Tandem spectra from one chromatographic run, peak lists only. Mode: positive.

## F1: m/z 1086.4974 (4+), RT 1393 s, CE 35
Ion m/z = 1409.605; 1408.772; 1404.010; 1403.354; 1371.964; 1371.076; 1366.145; 1360.436; 1355.120; 1057.477; 1053.038; 1050.464; 1048.577; 1046.044
Abund = 999; 114; 145; 109; 387; 87; 152; 70; 75; 189; 141; 166; 84; 98

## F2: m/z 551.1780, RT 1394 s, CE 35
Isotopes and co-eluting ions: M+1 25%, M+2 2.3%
Ion m/z = 533.241; 532.293; 515.147; 494.824; 422.238; 421.222; 404.258; 389.088; 369.256; 368.440; 357.390; 324.329; 207.151; 184.211
Abund = 289; 298; 195; 111; 289; 519; 122; 118; 172; 114; 197; 441; 999; 188

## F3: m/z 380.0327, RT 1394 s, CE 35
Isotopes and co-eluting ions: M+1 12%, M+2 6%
Ion m/z = 311.910
Abund = 999

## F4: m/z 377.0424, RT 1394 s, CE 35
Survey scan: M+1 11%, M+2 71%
Ion m/z = 308.954; 307.991
Abund = 999; 303

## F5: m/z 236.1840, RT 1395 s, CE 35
Ion m/z = 166.108; 151.274; 87.138; 86.103
Abund = 99; 11; 508; 999

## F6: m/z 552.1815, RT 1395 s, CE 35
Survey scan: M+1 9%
Ion m/z = 542.182; 534.275; 533.577; 531.435; 528.945; 498.053; 495.418; 494.675; 438.357; 422.273; 390.071; 325.318; 324.197; 210.094
Abund = 187; 247; 161; 146; 127; 124; 148; 142; 504; 162; 197; 176; 999; 221

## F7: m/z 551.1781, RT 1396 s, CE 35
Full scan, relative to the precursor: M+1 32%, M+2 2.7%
Ion m/z = 542.452; 533.195; 532.514; 494.904; 438.114; 422.277; 421.214; 404.171; 386.390; 368.904; 357.926; 324.168; 210.217; 207.105
Abund = 104; 309; 110; 178; 139; 302; 999; 185; 146; 176; 113; 221; 164; 846

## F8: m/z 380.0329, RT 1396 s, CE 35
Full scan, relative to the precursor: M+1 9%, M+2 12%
Ion m/z = 311.973
Abund = 999

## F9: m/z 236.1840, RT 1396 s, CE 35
Ion m/z = 166.233; 151.064; 87.089; 86.054
Abund = 127; 14; 594; 999

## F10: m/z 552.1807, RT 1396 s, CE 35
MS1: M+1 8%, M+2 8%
Ion m/z = 534.239; 533.433; 500.071; 495.548; 494.803; 438.471; 423.087; 422.157; 421.158; 414.057; 404.975; 389.949; 325.243; 324.224
Abund = 354; 214; 209; 133; 175; 212; 235; 372; 133; 160; 151; 225; 232; 999

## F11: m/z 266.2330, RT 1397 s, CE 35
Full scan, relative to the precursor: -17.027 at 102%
Ion m/z = 251.251; 249.021; 248.153; 239.118; 237.947; 230.070; 223.151; 221.088; 203.013; 201.960; 174.148; 167.152; 166.015; 138.059
Abund = 43; 228; 112; 68; 999; 35; 64; 32; 57; 471; 47; 123; 133; 33

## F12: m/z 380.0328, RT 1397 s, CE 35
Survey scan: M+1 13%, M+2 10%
Ion m/z = 311.980
Abund = 999

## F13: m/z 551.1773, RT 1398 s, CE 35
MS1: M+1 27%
Ion m/z = 541.625; 533.320; 532.484; 422.304; 421.223; 404.860; 404.158; 389.828; 368.946; 324.256; 301.165; 243.106; 207.116; 174.987
Abund = 87; 214; 181; 295; 999; 77; 170; 86; 211; 238; 144; 151; 364; 74

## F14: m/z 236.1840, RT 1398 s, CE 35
Ion m/z = 166.186; 87.095; 86.094
Abund = 141; 682; 999

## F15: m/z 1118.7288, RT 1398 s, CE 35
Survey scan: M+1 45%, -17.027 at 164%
Ion m/z = 1082.029; 1058.344; 989.306; 986.410; 956.659; 938.350; 920.410; 902.383; 888.242; 829.562; 794.181; 779.298; 746.486; 398.475
Abund = 576; 257; 215; 262; 519; 999; 202; 560; 270; 490; 461; 432; 315; 569

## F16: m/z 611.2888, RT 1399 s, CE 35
Ion m/z = 579.278; 450.198; 449.231; 448.248; 438.290; 437.303; 399.335; 398.256; 397.207; 370.323; 367.245; 366.260; 196.075; 195.077
Abund = 554; 999; 754; 183; 151; 89; 987; 707; 383; 126; 111; 90; 95; 166

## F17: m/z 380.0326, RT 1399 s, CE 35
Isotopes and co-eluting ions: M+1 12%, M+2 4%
Ion m/z = 311.976; 310.832
Abund = 999; 16

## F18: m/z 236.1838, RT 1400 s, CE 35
Ion m/z = 166.212; 86.078
Abund = 133; 999

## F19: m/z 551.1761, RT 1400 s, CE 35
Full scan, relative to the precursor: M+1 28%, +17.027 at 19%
Ion m/z = 541.800; 533.310; 532.389; 514.809; 494.767; 438.154; 422.391; 421.230; 404.407; 386.243; 368.803; 324.221; 207.221; 174.986
Abund = 270; 395; 174; 127; 116; 171; 352; 999; 153; 116; 252; 575; 830; 121

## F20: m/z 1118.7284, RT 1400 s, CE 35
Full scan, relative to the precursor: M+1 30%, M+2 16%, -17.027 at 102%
Ion m/z = 1100.639; 1074.093; 1058.481; 1032.605; 1030.638; 963.205; 956.266; 920.433; 883.444; 811.524; 795.433; 794.306; 730.685; 499.067
Abund = 425; 208; 999; 985; 205; 659; 208; 366; 227; 218; 945; 413; 226; 251

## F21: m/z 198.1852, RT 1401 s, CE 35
Ion m/z = 181.062; 180.137; 163.214; 139.134; 135.163; 128.067; 124.113; 123.115; 114.113; 111.122; 109.121; 107.140; 100.061; 83.033
Abund = 99; 226; 88; 75; 121; 294; 102; 75; 305; 299; 106; 527; 246; 999

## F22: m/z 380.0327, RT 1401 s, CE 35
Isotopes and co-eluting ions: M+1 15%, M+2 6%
Ion m/z = 311.921
Abund = 999

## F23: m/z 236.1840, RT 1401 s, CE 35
Ion m/z = 166.136; 151.109; 87.060; 86.087
Abund = 125; 18; 619; 999

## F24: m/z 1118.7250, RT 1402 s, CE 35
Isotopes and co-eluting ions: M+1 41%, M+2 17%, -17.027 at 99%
Ion m/z = 1100.416; 1086.278; 1082.610; 1058.533; 1032.852; 957.457; 956.332; 939.203; 938.325; 867.680; 777.518; 615.411; 544.499; 524.298
Abund = 855; 147; 603; 612; 170; 627; 999; 270; 219; 364; 148; 147; 214; 397

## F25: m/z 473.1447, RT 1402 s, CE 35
Ion m/z = 455.325; 454.650; 435.173; 427.056; 413.030; 384.152; 382.820; 366.736; 358.368; 338.163; 311.235; 309.009; 267.153; 165.176
Abund = 999; 390; 230; 279; 464; 715; 314; 267; 228; 241; 719; 252; 322; 210

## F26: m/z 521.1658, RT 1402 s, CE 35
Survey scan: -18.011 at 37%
Ion m/z = 512.092; 505.021; 503.305; 502.568; 489.759; 485.279; 413.307; 391.471; 382.000; 359.314; 345.264; 338.909; 330.318; 177.101
Abund = 279; 100; 999; 756; 115; 647; 127; 131; 184; 130; 157; 218; 109; 562

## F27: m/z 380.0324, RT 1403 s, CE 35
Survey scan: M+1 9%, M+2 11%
Ion m/z = 311.941
Abund = 999

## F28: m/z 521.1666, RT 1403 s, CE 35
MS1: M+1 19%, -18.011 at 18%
Ion m/z = 511.866; 505.957; 503.280; 502.390; 485.233; 467.247; 460.417; 439.315; 399.917; 382.123; 363.317; 339.277; 227.215; 177.174
Abund = 160; 135; 999; 131; 290; 192; 141; 284; 164; 104; 140; 238; 129; 901

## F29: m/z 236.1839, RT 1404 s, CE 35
Ion m/z = 166.096; 87.088; 86.085
Abund = 113; 532; 999

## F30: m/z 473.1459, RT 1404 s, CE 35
Ion m/z = 471.152; 464.165; 455.389; 454.671; 436.694; 414.869; 366.150; 358.305; 323.806; 311.190; 309.065; 297.293; 274.248; 243.287
Abund = 164; 380; 798; 204; 293; 262; 256; 159; 211; 999; 311; 186; 232; 214

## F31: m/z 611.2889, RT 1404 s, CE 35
Ion m/z = 593.305; 579.365; 450.219; 449.251; 448.295; 438.180; 399.216; 398.256; 397.342; 370.301; 367.239; 366.183; 196.227; 195.083
Abund = 88; 406; 999; 664; 203; 141; 802; 562; 301; 98; 92; 102; 108; 152

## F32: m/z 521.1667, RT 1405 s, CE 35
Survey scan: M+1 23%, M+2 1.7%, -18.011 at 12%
Ion m/z = 512.065; 503.310; 502.590; 485.203; 474.926; 431.235; 428.526; 415.824; 363.011; 341.014; 338.981; 291.042; 228.238; 177.037
Abund = 59; 798; 201; 307; 124; 71; 59; 90; 100; 124; 418; 56; 82; 999

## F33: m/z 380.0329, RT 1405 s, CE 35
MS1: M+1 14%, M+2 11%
Ion m/z = 311.919
Abund = 999

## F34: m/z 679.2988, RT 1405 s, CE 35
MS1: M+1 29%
Ion m/z = 661.148; 647.184; 643.236; 629.172; 619.335; 611.164; 603.211; 587.235; 522.136; 508.137; 490.154; 464.265; 401.168; 315.146
Abund = 26; 999; 70; 129; 21; 71; 47; 22; 312; 85; 130; 161; 48; 23

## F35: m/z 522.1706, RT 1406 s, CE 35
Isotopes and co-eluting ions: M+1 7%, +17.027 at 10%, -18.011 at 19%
Ion m/z = 504.269; 503.351; 497.823; 490.217; 485.828; 468.036; 448.829; 440.956; 417.230; 369.174; 345.038; 297.274; 273.182; 177.166
Abund = 999; 244; 214; 790; 233; 111; 185; 103; 217; 436; 102; 173; 199; 201

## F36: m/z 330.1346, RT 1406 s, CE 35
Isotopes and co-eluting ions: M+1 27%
Ion m/z = 177.037; 145.124
Abund = 999; 48

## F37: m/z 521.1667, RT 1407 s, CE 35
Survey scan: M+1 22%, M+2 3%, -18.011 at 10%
Ion m/z = 503.370; 502.541; 485.212; 475.503; 467.330; 381.909; 359.008; 345.207; 339.017; 296.922; 291.267; 246.073; 195.112; 177.187
Abund = 956; 440; 242; 96; 129; 101; 188; 103; 413; 103; 100; 100; 118; 999

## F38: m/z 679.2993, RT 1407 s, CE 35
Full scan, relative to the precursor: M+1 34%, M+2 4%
Ion m/z = 661.219; 647.203; 643.091; 629.168; 619.213; 611.251; 603.272; 587.228; 522.111; 508.012; 490.174; 464.254; 401.166; 315.256
Abund = 34; 999; 71; 127; 16; 56; 45; 17; 321; 93; 129; 159; 49; 22

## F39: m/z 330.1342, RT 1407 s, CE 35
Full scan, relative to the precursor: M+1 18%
Ion m/z = 177.060; 145.075
Abund = 999; 53

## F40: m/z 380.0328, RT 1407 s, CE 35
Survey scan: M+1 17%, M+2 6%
Ion m/z = 359.208; 311.926
Abund = 11; 999

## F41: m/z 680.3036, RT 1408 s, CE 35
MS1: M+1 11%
Ion m/z = 662.145; 648.110; 644.244; 630.278; 620.378; 612.093; 604.210; 523.095; 522.098; 509.073; 491.269; 490.137; 465.318; 464.354
Abund = 32; 999; 84; 108; 88; 52; 46; 261; 97; 65; 103; 37; 105; 54

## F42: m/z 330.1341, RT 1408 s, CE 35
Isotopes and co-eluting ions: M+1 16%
Ion m/z = 177.077; 145.084
Abund = 999; 50

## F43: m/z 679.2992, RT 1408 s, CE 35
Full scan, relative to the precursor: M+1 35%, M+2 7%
Ion m/z = 661.185; 647.138; 643.241; 629.257; 619.283; 611.250; 603.258; 522.186; 508.079; 490.134; 464.273; 401.200; 337.190; 315.210
Abund = 29; 999; 84; 122; 29; 54; 40; 323; 83; 142; 134; 53; 21; 24

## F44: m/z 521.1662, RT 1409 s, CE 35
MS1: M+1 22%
Ion m/z = 505.786; 503.264; 501.959; 485.157; 461.433; 460.465; 431.329; 415.304; 359.319; 341.142; 338.931; 319.091; 195.240; 177.100
Abund = 75; 999; 80; 286; 106; 69; 98; 95; 92; 79; 228; 83; 127; 631

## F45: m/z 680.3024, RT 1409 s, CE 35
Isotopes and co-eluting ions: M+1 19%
Ion m/z = 648.132; 644.187; 630.204; 620.484; 612.175; 604.215; 523.152; 522.174; 509.185; 491.225; 465.202; 464.236; 402.137; 401.168
Abund = 999; 82; 141; 61; 60; 47; 307; 77; 80; 129; 131; 44; 39; 43

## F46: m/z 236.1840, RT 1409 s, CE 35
Ion m/z = 166.176; 151.178; 87.089; 86.062
Abund = 145; 11; 643; 999

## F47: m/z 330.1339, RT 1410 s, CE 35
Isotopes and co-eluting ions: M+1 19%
Ion m/z = 177.059; 145.137
Abund = 999; 44

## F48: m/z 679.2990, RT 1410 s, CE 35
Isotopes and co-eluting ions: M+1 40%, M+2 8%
Ion m/z = 661.113; 647.169; 643.193; 629.272; 619.191; 611.232; 603.186; 522.173; 508.043; 490.186; 464.173; 401.265; 337.151; 315.249
Abund = 33; 999; 72; 130; 21; 58; 48; 323; 95; 157; 150; 50; 21; 21

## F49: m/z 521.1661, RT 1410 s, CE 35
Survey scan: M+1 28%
Ion m/z = 512.061; 504.975; 503.321; 502.693; 485.328; 483.295; 446.760; 431.249; 358.925; 341.297; 339.174; 321.104; 195.139; 177.115
Abund = 62; 150; 999; 260; 197; 108; 50; 73; 68; 65; 249; 64; 50; 457

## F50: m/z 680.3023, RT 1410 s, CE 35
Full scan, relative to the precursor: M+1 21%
Ion m/z = 662.099; 648.115; 644.141; 630.174; 620.249; 612.196; 604.279; 523.090; 522.073; 509.162; 491.206; 490.106; 465.329; 464.228
Abund = 35; 999; 61; 122; 70; 57; 47; 236; 71; 52; 122; 30; 126; 47

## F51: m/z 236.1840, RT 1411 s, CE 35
Ion m/z = 221.232; 218.188; 208.222; 185.002; 180.068; 166.140
Abund = 43; 41; 14; 17; 39; 999

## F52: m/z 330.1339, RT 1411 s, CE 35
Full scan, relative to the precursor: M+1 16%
Ion m/z = 177.164; 145.115
Abund = 999; 47

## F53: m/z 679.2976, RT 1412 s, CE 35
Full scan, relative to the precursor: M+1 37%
Ion m/z = 661.086; 647.222; 643.163; 629.132; 619.140; 611.186; 603.211; 522.133; 508.055; 490.186; 464.194; 401.161; 315.117; 299.272
Abund = 37; 999; 79; 128; 25; 53; 30; 310; 91; 139; 146; 61; 26; 17

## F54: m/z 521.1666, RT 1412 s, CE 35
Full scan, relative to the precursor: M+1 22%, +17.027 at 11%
Ion m/z = 505.202; 504.290; 503.077; 485.458; 484.799; 423.517; 415.126; 401.185; 359.048; 358.311; 339.089; 327.237; 273.192; 177.052
Abund = 128; 68; 999; 220; 61; 69; 66; 53; 90; 53; 336; 96; 127; 592

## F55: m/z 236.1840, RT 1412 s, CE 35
Ion m/z = 166.228; 87.126; 86.083
Abund = 130; 606; 999

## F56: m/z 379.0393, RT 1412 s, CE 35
Ion m/z = 310.909; 309.922
Abund = 999; 306

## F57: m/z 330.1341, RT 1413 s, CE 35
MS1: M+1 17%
Ion m/z = 177.073; 145.123
Abund = 999; 53

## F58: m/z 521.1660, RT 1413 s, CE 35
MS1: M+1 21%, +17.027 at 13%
Ion m/z = 511.993; 505.233; 503.173; 485.340; 483.368; 430.943; 359.091; 345.847; 339.130; 327.054; 321.224; 273.122; 227.174; 177.151
Abund = 87; 188; 999; 149; 106; 95; 112; 78; 208; 91; 60; 101; 59; 664

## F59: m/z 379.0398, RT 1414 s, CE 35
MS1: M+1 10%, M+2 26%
Ion m/z = 310.992; 310.003
Abund = 999; 298

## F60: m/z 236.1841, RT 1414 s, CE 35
Ion m/z = 166.100; 151.161; 87.112; 86.107
Abund = 136; 11; 565; 999

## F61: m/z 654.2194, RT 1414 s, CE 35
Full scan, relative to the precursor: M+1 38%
Ion m/z = 636.108; 618.175; 593.540; 510.302; 508.147; 492.129; 442.237; 382.166; 339.071; 330.201; 321.174; 316.134; 300.200; 194.986
Abund = 63; 45; 30; 25; 120; 293; 48; 221; 343; 999; 152; 444; 21; 22

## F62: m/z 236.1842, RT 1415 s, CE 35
Ion m/z = 166.114; 87.075; 86.099
Abund = 120; 614; 999

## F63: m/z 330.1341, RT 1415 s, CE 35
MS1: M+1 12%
Ion m/z = 177.062; 145.078
Abund = 999; 47

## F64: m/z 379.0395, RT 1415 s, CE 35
Ion m/z = 310.931; 309.981
Abund = 999; 308

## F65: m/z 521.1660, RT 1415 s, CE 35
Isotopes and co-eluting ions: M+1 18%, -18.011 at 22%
Ion m/z = 511.597; 503.328; 502.600; 485.192; 484.289; 467.092; 460.270; 447.437; 429.910; 400.225; 359.277; 345.397; 338.749; 177.068
Abund = 129; 999; 503; 302; 162; 114; 265; 111; 134; 146; 110; 140; 149; 436

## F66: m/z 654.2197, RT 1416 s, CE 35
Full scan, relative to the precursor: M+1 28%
Ion m/z = 636.370; 635.747; 618.244; 508.138; 492.075; 442.199; 382.150; 339.166; 330.203; 324.769; 321.176; 316.082; 300.055; 195.201
Abund = 53; 30; 33; 64; 203; 45; 104; 139; 999; 56; 80; 219; 44; 39

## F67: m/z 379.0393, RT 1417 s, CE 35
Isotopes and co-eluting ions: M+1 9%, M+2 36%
Ion m/z = 310.979; 310.002
Abund = 999; 275

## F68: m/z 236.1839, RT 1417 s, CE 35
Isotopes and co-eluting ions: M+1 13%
Ion m/z = 166.103; 86.083
Abund = 109; 999

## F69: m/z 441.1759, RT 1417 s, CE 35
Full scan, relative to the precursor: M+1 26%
Ion m/z = 424.133; 423.361; 413.376; 409.351; 363.084; 360.340; 346.915; 344.075; 340.734; 297.313; 255.240; 236.210; 230.064; 129.157
Abund = 478; 999; 256; 278; 272; 490; 326; 291; 443; 212; 169; 194; 199; 173

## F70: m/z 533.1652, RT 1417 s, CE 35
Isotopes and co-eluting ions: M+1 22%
Ion m/z = 525.017; 523.901; 515.395; 514.502; 510.864; 497.767; 495.932; 483.573; 474.713; 466.226; 460.166; 452.916; 413.353; 341.270
Abund = 313; 220; 423; 329; 396; 789; 184; 291; 433; 174; 175; 175; 999; 220

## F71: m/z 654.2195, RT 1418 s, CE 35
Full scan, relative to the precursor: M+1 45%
Ion m/z = 636.227; 593.230; 510.221; 508.179; 492.138; 473.663; 382.218; 339.029; 330.136; 324.992; 321.055; 316.144; 300.216; 193.216
Abund = 47; 28; 22; 25; 105; 22; 60; 68; 999; 24; 23; 111; 258; 26

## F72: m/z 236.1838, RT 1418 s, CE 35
Ion m/z = 166.143; 150.976; 87.208; 86.115
Abund = 106; 12; 575; 999

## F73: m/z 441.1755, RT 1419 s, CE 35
Ion m/z = 431.911; 423.172; 420.958; 412.963; 405.293; 386.993; 380.707; 379.326; 376.420; 371.440; 360.340; 349.122; 290.327; 164.124
Abund = 856; 999; 815; 328; 373; 484; 656; 378; 659; 439; 579; 451; 473; 326

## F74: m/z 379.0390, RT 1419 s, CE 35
Ion m/z = 310.975; 310.049
Abund = 999; 402

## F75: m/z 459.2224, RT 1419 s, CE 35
Ion m/z = 449.876; 441.054; 423.973; 423.103; 419.167; 387.981; 367.072; 330.175; 297.048; 277.123; 211.162; 184.158; 135.149; 133.168
Abund = 101; 354; 82; 283; 45; 58; 49; 94; 122; 50; 999; 82; 54; 46

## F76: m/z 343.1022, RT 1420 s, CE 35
Ion m/z = 333.845; 325.097; 297.216; 275.174; 254.122; 222.207; 198.122; 180.931; 163.149
Abund = 15; 285; 16; 25; 999; 152; 22; 23; 22

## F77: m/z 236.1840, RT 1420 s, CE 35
Ion m/z = 221.147; 218.172; 208.013; 200.153; 191.002; 166.184; 151.101
Abund = 23; 11; 12; 12; 11; 999; 60

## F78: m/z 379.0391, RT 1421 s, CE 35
Ion m/z = 310.940; 309.924
Abund = 999; 290

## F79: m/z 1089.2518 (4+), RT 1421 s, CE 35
Ion m/z = 1414.943; 1414.208; 1408.354; 1376.530; 1370.805; 1364.820; 1359.799; 1354.333; 1333.086; 1060.999; 1056.565; 1053.806; 1052.293; 1049.397
Abund = 257; 999; 360; 540; 162; 109; 70; 82; 73; 339; 321; 196; 98; 161

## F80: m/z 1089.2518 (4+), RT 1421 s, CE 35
Ion m/z = 1413.845; 1413.159; 1407.595; 1375.972; 1370.163; 1353.324; 1302.333; 1060.473; 1056.173; 1053.460; 1051.636; 1049.014; 1032.018; 1023.478
Abund = 999; 100; 304; 568; 174; 165; 89; 185; 338; 140; 177; 118; 129; 130

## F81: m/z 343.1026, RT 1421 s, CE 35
Ion m/z = 325.103; 316.002; 307.287; 297.350; 275.138; 254.094; 222.132; 198.104; 181.010; 163.057
Abund = 229; 10; 18; 25; 26; 999; 139; 25; 10; 23

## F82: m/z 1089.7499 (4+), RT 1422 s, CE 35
Ion m/z = 1414.191; 1413.562; 1408.436; 1402.755; 1376.366; 1370.374; 1364.832; 1360.216; 1354.082; 1060.865; 1056.779; 1053.857; 1052.160; 1049.785
Abund = 999; 133; 289; 116; 578; 181; 103; 78; 94; 333; 180; 203; 255; 104

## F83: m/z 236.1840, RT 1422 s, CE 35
Ion m/z = 166.159; 151.172; 87.086; 86.087
Abund = 126; 15; 609; 999

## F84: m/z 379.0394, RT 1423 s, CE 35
Ion m/z = 311.014; 309.931
Abund = 999; 319

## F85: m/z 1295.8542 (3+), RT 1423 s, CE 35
Ion m/z = 1754.898; 1726.219; 1651.038; 1650.087; 1278.401; 1257.069; 1251.063; 1245.295; 1242.031; 1166.149; 1160.750; 1160.132; 1156.950; 1154.502
Abund = 472; 370; 336; 414; 284; 999; 834; 388; 348; 784; 334; 280; 283; 491

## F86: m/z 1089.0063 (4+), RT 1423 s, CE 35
Ion m/z = 1413.515; 1408.105; 1407.432; 1404.232; 1398.458; 1375.869; 1370.127; 1348.470; 1342.108; 1060.432; 1056.082; 1053.415; 1051.716; 1027.927
Abund = 999; 76; 171; 112; 87; 346; 248; 58; 61; 171; 197; 134; 107; 97

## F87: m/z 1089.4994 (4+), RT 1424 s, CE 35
Ion m/z = 1414.664; 1413.897; 1413.086; 1408.673; 1407.980; 1402.319; 1376.288; 1370.399; 1060.697; 1056.221; 1053.861; 1051.869; 1048.023; 1045.291
Abund = 80; 999; 88; 88; 232; 92; 469; 171; 270; 198; 182; 103; 97; 90

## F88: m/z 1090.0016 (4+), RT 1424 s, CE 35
Ion m/z = 1414.486; 1413.804; 1408.950; 1408.245; 1376.795; 1376.070; 1370.847; 1364.996; 1359.676; 1060.997; 1056.608; 1053.973; 1052.133; 1049.956
Abund = 999; 398; 156; 320; 447; 228; 198; 96; 131; 212; 358; 144; 91; 136

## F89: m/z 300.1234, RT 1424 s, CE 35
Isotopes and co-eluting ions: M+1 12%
Ion m/z = 163.109; 147.063; 138.133; 121.160; 119.134
Abund = 127; 999; 12; 14; 15

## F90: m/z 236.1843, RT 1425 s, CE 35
Ion m/z = 166.123; 151.131; 87.098; 86.098
Abund = 115; 12; 564; 999

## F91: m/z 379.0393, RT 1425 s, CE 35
Ion m/z = 311.016; 310.135
Abund = 999; 410

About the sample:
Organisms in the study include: Solanum lycopersicum, Solanum peruvianum, Solanum pennellii, Solanum galapagense
Mass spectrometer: LTQ-FT (Thermo Fisher Scientific)
Run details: organism: Solanum peruvianum; tissue: fruit; cultivar: LA3858
Data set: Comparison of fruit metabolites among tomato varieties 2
